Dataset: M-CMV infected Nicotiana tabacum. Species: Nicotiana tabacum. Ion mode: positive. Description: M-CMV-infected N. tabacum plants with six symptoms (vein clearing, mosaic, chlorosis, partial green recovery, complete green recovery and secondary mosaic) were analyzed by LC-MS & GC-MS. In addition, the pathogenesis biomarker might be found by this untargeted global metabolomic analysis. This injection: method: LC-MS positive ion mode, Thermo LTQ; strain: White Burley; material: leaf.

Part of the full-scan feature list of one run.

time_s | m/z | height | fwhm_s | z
82 | 790.1 | 2.9e4 | 1 | 1
82 | 221.1 | 1.7e4 | 4 | -
82 | 464.1 | 1.7e4 | 2 | 1
82 | 423.8 | 1.3e4 | 3 | -
82 | 319.0 | 3.2e4 | 2 | -
82 | 82.3 | 1.4e4 | 7 | -
82 | 424.2 | 1.2e4 | 3 | -
83 | 362.3 | 2.8e4 | 3 | -
83 | 610.2 | 2.0e4 | 2 | -
83 | 209.1 | 1.6e4 | 6 | -
83 | 269.3 | 1.4e4 | 3 | -
83 | 232.1 | 1.2e4 | 2 | -
83 | 100.1 | 1.2e4 | 9 | -
83 | 425.3 | 5.4e4 | 2 | -
83 | 429.1 | 3.5e4 | 3 | -
83 | 669.0 | 3.2e4 | 2 | -
83 | 510.8 | 2.1e4 | 2 | -
83 | 238.3 | 1.9e4 | 2 | -
83 | 462.0 | 1.3e4 | 3 | -
83 | 344.0 | 1.2e4 | 2 | -
83 | 262.1 | 5.9e4 | 2 | 1
83 | 267.2 | 4.1e4 | 2 | -
83 | 142.2 | 2.5e4 | 2 | -
83 | 177.2 | 2.4e4 | 2 | -
83 | 542.2 | 2.4e4 | 2 | 1
83 | 375.8 | 2.0e4 | 2 | -
84 | 599.5 | 2.8e4 | 2 | 1
84 | 248.1 | 2.3e4 | 2 | -
84 | 174.1 | 1.6e4 | 7 | -
84 | 324.5 | 3.9e4 | 4 | -
84 | 193.1 | 3.4e4 | 2 | -
84 | 247.1 | 3.1e4 | 3 | -
84 | 330.2 | 2.4e4 | 2 | 1
84 | 156.1 | 1.4e4 | 3 | -
85 | 236.0 | 5.1e4 | 5 | -
85 | 325.0 | 4.6e4 | 3 | -
85 | 441.0 | 4.5e4 | 4 | 1
85 | 361.0 | 1.8e4 | 3 | -
85 | 119.0 | 4.8e4 | 3 | -
85 | 261.1 | 3.0e4 | 3 | -
85 | 141.1 | 2.4e4 | 2 | -
85 | 268.0 | 1.6e4 | 3 | -
85 | 252.1 | 1.3e4 | 4 | -
86 | 194.8 | 2.5e4 | 5 | -
86 | 353.2 | 1.7e4 | 3 | -
86 | 103.0 | 1.4e4 | 20 | -
86 | 80.2 | 1.3e4 | 4 | -
86 | 229.2 | 1.1e4 | 5 | -
86 | 354.1 | 1.1e4 | 2 | -
86 | 192.1 | 2.2e4 | 6 | -
86 | 221.1 | 2.2e4 | 3 | -
86 | 146.1 | 1.5e4 | 10 | -
87 | 226.1 | 2.5e4 | 3 | -
87 | 684.1 | 1.1e4 | 4 | -
87 | 188.1 | 6.7e4 | 2 | -
87 | 168.1 | 5.8e4 | 2 | -
87 | 162.0 | 4.0e4 | 3 | -
87 | 217.1 | 2.5e4 | 3 | -
87 | 322.3 | 3.9e4 | 2 | -
87 | 286.2 | 3.2e4 | 2 | -
87 | 295.9 | 3.2e4 | 4 | -
87 | 291.2 | 2.4e4 | 3 | 1
87 | 241.2 | 2.1e4 | 10 | -
87 | 260.3 | 1.8e4 | 3 | -
87 | 288.1 | 1.5e4 | 12 | -
87 | 319.0 | 1.5e4 | 3 | -
87 | 392.1 | 1.5e4 | 6 | -
87 | 252.9 | 1.3e4 | 3 | -
88 | 176.1 | 5.7e4 | 2 | -
88 | 105.2 | 3.0e4 | 3 | -
88 | 307.0 | 2.8e4 | 2 | -
88 | 200.0 | 2.4e4 | 11 | -
88 | 166.1 | 2.3e4 | 6 | -
88 | 129.1 | 1.5e4 | 11 | -
88 | 319.2 | 1.3e4 | 3 | -
88 | 308.1 | 1.3e4 | 4 | -
89 | 154.1 | 2.4e4 | 2 | -
89 | 277.2 | 2.0e4 | 2 | -
89 | 216.1 | 2.0e4 | 4 | -
89 | 293.9 | 1.9e4 | 3 | -
89 | 215.1 | 1.8e4 | 3 | -
89 | 409.9 | 4.6e4 | 2 | -
90 | 389.4 | 1.4e4 | 6 | -
90 | 475.5 | 1.2e4 | 2 | -
90 | 284.1 | 1.9e4 | 2 | -
90 | 237.1 | 1.4e4 | 2 | -
90 | 474.4 | 1.1e4 | 2 | -
90 | 391.1 | 2.4e4 | 8 | -
90 | 197.0 | 2.3e4 | 18 | -
90 | 178.1 | 1.3e4 | 13 | -
91 | 324.0 | 1.2e4 | 3 | -
91 | 412.3 | 2.6e4 | 3 | -
91 | 219.1 | 1.8e4 | 3 | -
91 | 346.1 | 1.8e4 | 3 | -
92 | 413.0 | 5.6e4 | 2 | 1
92 | 157.1 | 5.2e4 | 3 | -
92 | 207.4 | 4.3e4 | 3 | -
92 | 218.0 | 2.7e4 | 2 | -
92 | 591.2 | 2.1e4 | 2 | -
92 | 296.6 | 1.8e4 | 3 | -
